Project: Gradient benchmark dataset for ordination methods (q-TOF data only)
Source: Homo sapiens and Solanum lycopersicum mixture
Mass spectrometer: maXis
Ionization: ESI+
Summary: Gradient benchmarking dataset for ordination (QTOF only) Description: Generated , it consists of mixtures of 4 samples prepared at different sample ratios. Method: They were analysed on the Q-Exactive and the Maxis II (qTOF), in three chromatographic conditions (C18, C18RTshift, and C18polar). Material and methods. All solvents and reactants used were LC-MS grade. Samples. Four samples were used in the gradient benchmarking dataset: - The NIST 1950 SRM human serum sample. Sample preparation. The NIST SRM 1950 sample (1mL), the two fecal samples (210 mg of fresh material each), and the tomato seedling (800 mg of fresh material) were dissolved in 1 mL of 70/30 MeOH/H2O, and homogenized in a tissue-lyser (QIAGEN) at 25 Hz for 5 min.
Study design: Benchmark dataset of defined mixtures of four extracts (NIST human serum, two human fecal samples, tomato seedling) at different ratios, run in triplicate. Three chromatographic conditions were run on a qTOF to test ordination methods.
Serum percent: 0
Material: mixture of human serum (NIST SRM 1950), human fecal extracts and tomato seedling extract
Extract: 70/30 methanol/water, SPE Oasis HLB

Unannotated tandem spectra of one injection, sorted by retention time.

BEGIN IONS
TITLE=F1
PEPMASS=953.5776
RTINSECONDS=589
133.099 5
135.115 17
137.135 7
173.133 8
185.134 6
241.190 6
259.207 18
260.211 8
261.220 12
271.210 8
277.213 24
296.179 5
333.211 8
333.243 7
335.212 8
335.260 100
336.261 17
337.266 10
351.251 29
352.258 16
421.274 6
477.281 6
611.463 22
612.477 7
613.479 8
629.488 9
773.523 17
783.455 15
END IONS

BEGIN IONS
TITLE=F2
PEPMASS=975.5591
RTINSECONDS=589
211.096 5
681.324 6
697.334 5
698.337 5
972.586 5
973.621 6
975.567 100
END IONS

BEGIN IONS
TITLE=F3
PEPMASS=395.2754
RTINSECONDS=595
116.974 23
130.997 17
134.995 9
142.998 10
145.016 10
148.961 25
150.956 11
158.994 16
167.034 17
170.996 17
171.029 10
173.008 21
174.989 100
176.986 29
177.006 25
178.995 13
181.049 16
183.030 13
185.011 19
187.004 10
187.024 19
189.006 95
191.001 24
195.067 21
203.021 19
209.081 11
313.163 10
395.279 17
END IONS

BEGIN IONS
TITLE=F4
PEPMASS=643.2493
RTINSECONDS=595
119.069 1
133.101 1
169.087 1
239.170 1
269.098 1
301.215 1
307.153 2
339.196 1
405.205 2
537.222 5
543.398 1
613.247 1
640.278 1
640.412 2
641.414 3
643.252 100
END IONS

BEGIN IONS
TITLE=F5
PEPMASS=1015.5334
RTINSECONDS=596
643.143 2
643.252 100
644.166 2
644.252 37
645.261 10
646.255 3
END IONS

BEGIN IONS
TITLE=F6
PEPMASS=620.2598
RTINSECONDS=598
269.938 5
289.942 7
290.928 4
291.940 4
329.960 4
331.952 9
351.960 8
353.956 4
373.964 4
393.970 21
395.969 4
413.976 13
415.973 15
455.987 18
457.984 6
474.205 4
475.994 24
477.988 38
533.253 16
534.258 5
540.006 100
541.009 9
558.016 29
561.250 52
562.251 19
563.257 4
593.275 18
594.280 9
END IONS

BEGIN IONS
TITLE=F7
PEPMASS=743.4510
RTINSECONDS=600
107.090 6
111.040 8
121.100 9
125.060 5
137.058 38
146.107 6
151.108 5
169.030 7
175.150 10
181.119 5
231.175 6
232.175 6
249.185 16
275.196 6
277.179 100
278.186 22
295.188 19
296.196 8
306.278 6
309.273 9
337.279 7
338.279 6
611.361 4
613.445 40
614.446 21
615.423 5
615.454 9
631.455 6
END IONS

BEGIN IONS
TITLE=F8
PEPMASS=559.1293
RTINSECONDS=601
108.090 2
157.100 3
159.083 2
220.911 2
223.061 2
225.061 3
226.048 4
227.034 4
278.851 2
286.006 2
287.006 3
299.059 4
301.065 3
302.060 3
303.019 2
355.071 3
357.064 6
358.068 5
559.132 100
END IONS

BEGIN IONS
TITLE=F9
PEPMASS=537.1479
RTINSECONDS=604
167.057 10
207.033 6
223.064 60
224.063 8
224.996 4
225.043 80
226.046 16
227.036 15
266.997 26
268.977 14
281.050 11
283.028 5
284.031 6
285.011 100
286.010 24
287.004 15
299.062 96
300.062 29
301.061 10
303.016 21
304.015 10
305.017 6
355.069 97
356.069 35
357.069 16
359.029 13
371.102 7
373.080 13
END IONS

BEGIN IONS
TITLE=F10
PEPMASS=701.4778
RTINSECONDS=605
124.999 2
137.059 4
184.073 100
185.076 4
195.001 3
561.418 2
589.456 2
701.478 53
END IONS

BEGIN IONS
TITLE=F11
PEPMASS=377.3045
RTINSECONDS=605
109.064 3
109.094 4
123.078 17
133.096 4
135.074 4
137.091 3
151.011 3
179.143 100
180.144 7
331.268 8
377.301 14
END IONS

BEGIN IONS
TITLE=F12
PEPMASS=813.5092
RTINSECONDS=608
119.090 6
184.074 46
186.076 6
313.282 6
417.297 6
519.291 18
535.284 18
811.495 5
811.534 7
813.513 100
END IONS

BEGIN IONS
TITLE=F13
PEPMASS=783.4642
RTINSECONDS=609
111.080 4
143.004 3
184.072 60
185.043 3
199.062 3
231.168 3
268.160 3
283.999 3
287.158 4
365.234 3
401.025 3
491.258 4
505.238 21
506.237 5
519.300 18
520.294 10
780.488 3
780.547 4
783.464 100
END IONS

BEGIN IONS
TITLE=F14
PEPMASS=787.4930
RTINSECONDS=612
86.088 4
103.041 4
126.054 4
131.074 4
133.097 6
173.043 6
175.147 5
182.997 4
184.073 100
185.076 8
195.111 4
273.188 7
313.276 7
335.271 7
493.278 12
509.262 4
519.285 6
609.460 4
621.281 5
625.433 4
784.462 8
785.481 14
787.497 82
END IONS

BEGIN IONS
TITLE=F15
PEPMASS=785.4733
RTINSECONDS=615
127.036 3
136.082 3
184.073 77
185.072 3
231.046 3
243.081 3
275.201 3
291.195 4
313.269 4
317.205 5
335.258 3
347.228 4
491.157 4
491.262 21
492.264 4
505.238 5
535.287 16
536.296 4
545.417 3
615.310 3
621.273 4
783.468 13
785.479 100
END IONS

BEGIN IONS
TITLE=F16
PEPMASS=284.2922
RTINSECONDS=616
95.083 4
96.090 9
102.089 8
107.077 4
116.109 9
116.971 4
131.996 4
148.962 4
203.872 4
210.884 6
228.897 18
230.890 4
233.899 10
246.906 7
248.856 4
248.898 7
284.293 100
END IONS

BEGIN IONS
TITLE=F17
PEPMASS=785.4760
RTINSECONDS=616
115.070 1
133.099 1
147.113 2
184.073 48
210.970 1
239.088 1
261.223 1
270.191 1
307.224 3
313.274 2
317.203 2
337.271 2
469.272 1
491.265 19
492.260 5
493.277 2
535.282 12
536.290 6
783.468 3
785.480 100
END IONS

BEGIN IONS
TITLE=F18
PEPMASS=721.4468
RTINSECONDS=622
97.031 5
104.073 5
107.087 6
124.997 6
136.052 4
139.078 5
184.070 12
195.100 5
219.175 4
281.170 6
313.273 4
415.277 4
465.212 21
466.204 7
497.304 23
552.521 5
589.443 5
719.542 5
721.449 100
END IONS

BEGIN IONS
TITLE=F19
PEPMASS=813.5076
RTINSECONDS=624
109.027 1
119.084 1
121.094 1
124.122 1
145.099 1
163.068 1
184.073 4
185.045 1
185.072 1
197.074 1
260.211 1
261.219 1
278.218 1
317.208 1
333.239 1
335.194 1
335.251 3
336.258 1
337.279 1
439.197 1
519.294 16
520.250 1
520.296 5
521.289 1
535.288 11
536.287 2
652.461 1
813.511 100
END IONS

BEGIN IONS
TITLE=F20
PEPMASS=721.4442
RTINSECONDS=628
91.058 2
93.066 2
161.131 2
184.074 10
192.119 2
207.134 3
247.130 2
281.181 3
307.223 2
447.278 2
465.211 21
466.223 3
467.213 3
475.328 2
497.307 12
721.449 100
END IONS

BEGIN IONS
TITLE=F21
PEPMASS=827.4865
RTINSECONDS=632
85.029 5
109.100 4
149.131 3
295.186 5
313.180 8
331.185 6
335.249 4
357.152 4
519.291 26
520.287 6
531.265 4
549.275 11
550.270 6
566.558 3
673.391 3
703.377 3
705.409 3
729.423 5
731.444 6
809.482 18
810.480 11
811.485 4
825.480 5
827.491 100
END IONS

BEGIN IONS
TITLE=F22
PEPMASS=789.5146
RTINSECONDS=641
95.085 3
119.079 4
137.096 9
159.118 3
165.129 3
171.116 3
173.131 4
177.161 4
184.074 100
185.074 13
209.071 4
219.171 11
261.219 5
275.202 14
277.191 3
321.242 4
335.257 29
336.260 7
349.237 12
429.321 4
546.423 3
609.448 17
610.452 9
613.477 4
623.402 5
786.182 3
787.483 4
789.506 4
END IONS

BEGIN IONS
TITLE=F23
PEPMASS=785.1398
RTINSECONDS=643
93.069 4
104.104 3
131.083 2
135.116 3
137.054 3
145.101 2
149.130 2
184.073 100
185.044 3
219.173 30
223.062 2
230.030 2
235.216 2
261.228 3
275.199 11
277.180 2
313.273 8
329.157 2
335.193 2
335.256 25
349.243 7
367.261 2
419.000 2
609.446 20
785.145 11
END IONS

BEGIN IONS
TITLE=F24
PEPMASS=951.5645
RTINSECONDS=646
275.208 5
659.362 7
695.315 7
696.344 4
811.487 15
812.496 7
951.567 100
END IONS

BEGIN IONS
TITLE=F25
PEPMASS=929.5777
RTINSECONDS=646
105.067 5
145.091 4
149.095 4
179.142 10
191.144 5
195.132 3
209.157 3
219.174 83
220.179 8
247.196 4
248.208 3
257.195 4
275.145 3
275.201 72
276.205 12
277.204 4
293.212 4
307.233 3
313.225 4
313.273 84
314.279 15
349.138 3
349.236 43
350.237 5
587.466 100
588.474 35
589.452 8
811.503 4
END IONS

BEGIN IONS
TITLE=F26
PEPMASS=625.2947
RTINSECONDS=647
331.951 2
393.971 4
413.978 3
415.974 2
455.990 3
475.993 4
477.989 6
540.007 16
541.008 4
545.256 12
546.258 5
558.017 5
573.250 4
605.277 7
606.282 3
622.029 100
623.033 31
623.287 6
END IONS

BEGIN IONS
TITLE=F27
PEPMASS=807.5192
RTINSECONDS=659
165.052 3
184.044 4
184.074 44
185.080 3
186.067 3
235.134 3
273.194 3
275.124 4
303.246 3
333.209 7
335.251 4
393.969 3
419.244 3
497.305 12
551.166 3
551.237 3
551.282 14
552.292 3
805.508 5
807.523 100
END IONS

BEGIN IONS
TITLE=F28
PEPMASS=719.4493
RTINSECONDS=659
111.048 5
123.117 6
131.087 5
133.098 7
137.058 35
149.096 6
163.146 5
169.029 6
175.108 5
179.097 5
182.095 5
203.180 6
213.172 5
231.176 10
232.173 8
249.186 21
277.145 6
277.179 100
278.184 13
295.186 17
589.392 9
589.444 34
590.447 8
591.452 8
717.563 5
END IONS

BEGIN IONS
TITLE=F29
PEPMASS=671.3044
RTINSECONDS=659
479.240 13
508.280 25
509.259 18
522.264 15
523.268 15
524.274 40
525.283 62
526.288 17
535.268 26
536.275 18
539.298 16
540.306 20
551.263 87
552.270 57
553.275 17
567.296 40
568.296 15
584.293 13
595.290 55
596.289 21
611.287 89
612.292 52
613.287 14
627.317 100
628.322 34
639.280 70
640.282 32
671.305 13
END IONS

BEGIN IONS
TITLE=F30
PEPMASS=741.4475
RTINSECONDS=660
121.092 2
134.982 4
179.146 2
203.182 2
231.172 5
243.085 3
249.187 3
267.152 3
277.183 13
295.193 3
303.041 2
306.277 10
307.224 4
307.288 3
337.272 4
369.155 2
373.196 2
491.191 4
491.264 35
492.259 7
531.345 2
613.475 4
629.436 13
630.446 11
647.428 3
741.452 100
END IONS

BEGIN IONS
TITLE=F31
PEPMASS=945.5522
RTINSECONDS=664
123.038 3
349.163 3
585.406 3
667.337 12
681.338 6
945.555 100
END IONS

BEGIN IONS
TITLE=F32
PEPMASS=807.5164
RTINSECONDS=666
127.043 3
156.112 3
157.061 3
159.031 3
184.071 37
237.107 3
275.194 4
497.315 10
551.278 13
552.285 4
709.449 6
807.520 100
END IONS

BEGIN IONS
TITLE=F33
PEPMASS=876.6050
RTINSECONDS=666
119.080 3
133.100 3
145.050 7
193.197 3
219.207 3
233.231 6
245.227 6
250.250 3
254.248 4
262.252 100
263.258 16
264.258 5
272.250 7
273.258 4
280.265 12
283.017 4
343.136 3
504.473 5
505.488 5
516.474 31
517.480 15
518.498 9
519.501 5
534.479 17
535.489 4
696.545 7
858.592 5
859.609 4
END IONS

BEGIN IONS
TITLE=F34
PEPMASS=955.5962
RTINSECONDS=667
659.358 11
699.377 7
700.359 5
815.528 5
955.596 100
END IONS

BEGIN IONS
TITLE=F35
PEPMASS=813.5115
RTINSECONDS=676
91.042 1
101.026 2
147.119 1
149.133 1
184.073 10
185.076 1
203.060 1
223.092 1
243.081 2
317.167 1
317.214 1
335.264 2
336.254 1
385.190 1
519.220 1
519.294 15
520.291 4
521.302 3
535.228 1
535.288 12
536.291 3
577.901 1
811.550 2
813.512 100
END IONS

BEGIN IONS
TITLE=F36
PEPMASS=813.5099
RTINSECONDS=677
95.088 1
97.028 1
110.102 1
113.077 1
119.086 1
127.032 1
173.128 1
184.044 1
184.073 8
226.071 1
243.084 1
253.105 1
317.208 3
333.240 1
335.255 2
336.260 1
341.306 1
413.277 1
497.306 1
519.293 16
520.296 4
521.224 1
521.306 1
522.317 1
535.288 12
536.291 4
537.289 2
813.511 100
END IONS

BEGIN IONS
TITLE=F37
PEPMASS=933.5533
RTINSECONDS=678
95.087 9
179.101 5
181.086 6
259.201 6
277.215 11
313.279 16
314.280 5
351.263 8
589.483 13
590.491 11
592.512 5
655.331 7
656.351 6
681.352 9
771.518 5
933.558 100
END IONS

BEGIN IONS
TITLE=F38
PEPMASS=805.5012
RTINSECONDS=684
184.074 28
237.113 4
251.128 3
259.207 3
292.200 3
322.182 3
331.191 6
335.253 5
366.232 3
420.002 3
443.190 3
497.303 10
507.403 5
540.016 3
549.274 19
550.281 5
570.327 3
805.507 100
END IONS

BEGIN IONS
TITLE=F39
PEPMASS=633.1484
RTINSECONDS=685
133.083 1
177.113 1
223.061 5
224.067 3
225.062 5
226.043 3
227.040 2
277.181 2
278.186 2
285.011 3
286.011 2
287.007 3
299.061 4
300.064 4
301.060 4
355.070 3
356.069 4
357.069 10
358.071 3
359.038 2
359.068 1
360.028 2
361.028 3
375.075 2
519.409 2
545.258 4
573.256 1
633.150 100
END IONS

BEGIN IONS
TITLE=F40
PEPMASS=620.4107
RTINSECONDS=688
125.990 5
269.937 4
274.931 3
287.950 3
289.944 6
290.927 4
291.939 3
309.952 4
329.958 4
331.954 11
333.950 4
351.961 8
353.956 4
373.965 3
391.973 3
393.971 22
395.969 3
413.976 16
415.973 14
455.988 19
457.984 7
475.995 25
477.990 36
478.985 5
540.006 100
541.008 10
558.018 36
620.412 9
END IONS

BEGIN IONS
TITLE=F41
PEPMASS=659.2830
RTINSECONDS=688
121.098 4
147.123 3
151.150 3
509.192 5
510.201 4
526.201 3
527.205 16
541.205 6
542.227 8
543.221 4
545.242 3
586.248 3
597.248 3
599.269 3
622.048 3
627.262 10
628.212 6
628.263 31
629.274 14
630.269 5
659.285 100
END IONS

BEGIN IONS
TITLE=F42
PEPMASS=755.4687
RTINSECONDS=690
87.044 2
97.030 3
125.002 3
127.035 2
131.086 2
135.117 3
179.083 2
184.074 46
185.041 2
277.181 2
284.821 3
306.276 3
335.177 3
433.226 2
477.246 4
478.257 2
483.284 3
491.261 22
492.266 6
493.259 4
493.290 2
505.228 2
505.279 15
506.283 3
627.418 2
629.445 7
630.448 4
755.469 100
END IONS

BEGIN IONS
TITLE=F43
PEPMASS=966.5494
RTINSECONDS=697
107.084 14
137.130 12
145.051 12
225.040 23
259.206 13
261.219 25
313.097 13
332.154 21
333.152 16
335.153 59
335.259 100
336.153 12
336.261 45
337.152 20
409.194 16
410.204 13
479.191 14
497.312 36
571.247 22
573.243 14
595.472 17
659.368 29
831.459 50
832.455 16
833.415 14
833.456 23
962.578 23
963.583 12
END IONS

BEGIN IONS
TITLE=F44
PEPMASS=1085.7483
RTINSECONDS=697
117.067 4
335.247 6
508.346 4
959.577 5
1085.746 100
END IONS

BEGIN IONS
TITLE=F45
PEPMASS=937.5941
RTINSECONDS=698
135.114 7
145.095 9
148.121 7
157.102 7
159.111 8
203.173 6
207.134 7
241.199 9
244.212 7
259.211 10
261.220 38
263.238 13
305.982 7
317.245 11
321.228 10
327.229 11
333.240 11
334.251 8
335.259 100
336.228 6
336.261 26
337.265 11
338.275 8
369.229 13
497.320 8
613.486 13
614.488 14
757.529 8
END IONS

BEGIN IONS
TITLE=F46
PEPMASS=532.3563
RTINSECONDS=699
133.093 19
149.132 18
197.079 17
239.146 17
256.263 19
532.358 100
END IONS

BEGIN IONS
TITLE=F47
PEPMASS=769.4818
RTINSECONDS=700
93.073 2
109.103 2
119.083 2
184.073 3
209.085 2
223.095 2
251.117 1
334.246 2
335.259 2
337.279 3
435.231 2
489.232 2
489.267 2
491.254 2
519.277 3
599.423 3
690.017 2
767.397 2
767.470 26
769.486 100
END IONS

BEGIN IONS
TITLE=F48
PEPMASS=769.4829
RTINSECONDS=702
91.040 2
123.005 3
135.120 3
137.097 4
173.131 3
184.071 6
259.210 4
260.209 3
261.219 3
269.197 3
277.174 4
307.225 3
309.238 3
313.274 3
335.260 4
337.283 3
463.270 3
467.387 2
490.247 4
491.260 15
492.264 4
495.295 3
519.292 11
767.470 66
769.485 100
END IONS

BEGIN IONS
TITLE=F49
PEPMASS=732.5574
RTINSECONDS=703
135.115 7
137.061 5
149.130 6
163.148 4
184.073 32
185.074 8
231.178 5
245.224 11
262.254 50
263.236 20
272.259 11
277.184 10
280.262 79
281.270 13
298.274 40
299.277 7
314.270 6
316.281 7
516.466 5
534.489 27
535.486 11
552.414 5
552.499 100
553.502 44
554.508 10
570.506 20
571.524 6
589.436 9
END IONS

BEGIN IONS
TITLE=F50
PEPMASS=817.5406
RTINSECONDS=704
184.075 14
185.072 9
229.108 5
263.234 8
344.205 5
499.325 5
521.305 31
537.298 14
538.291 7
814.532 6
817.539 100
END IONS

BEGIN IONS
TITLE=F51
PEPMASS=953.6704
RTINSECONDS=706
261.222 6
333.241 4
335.257 9
596.486 4
951.574 6
953.673 100
END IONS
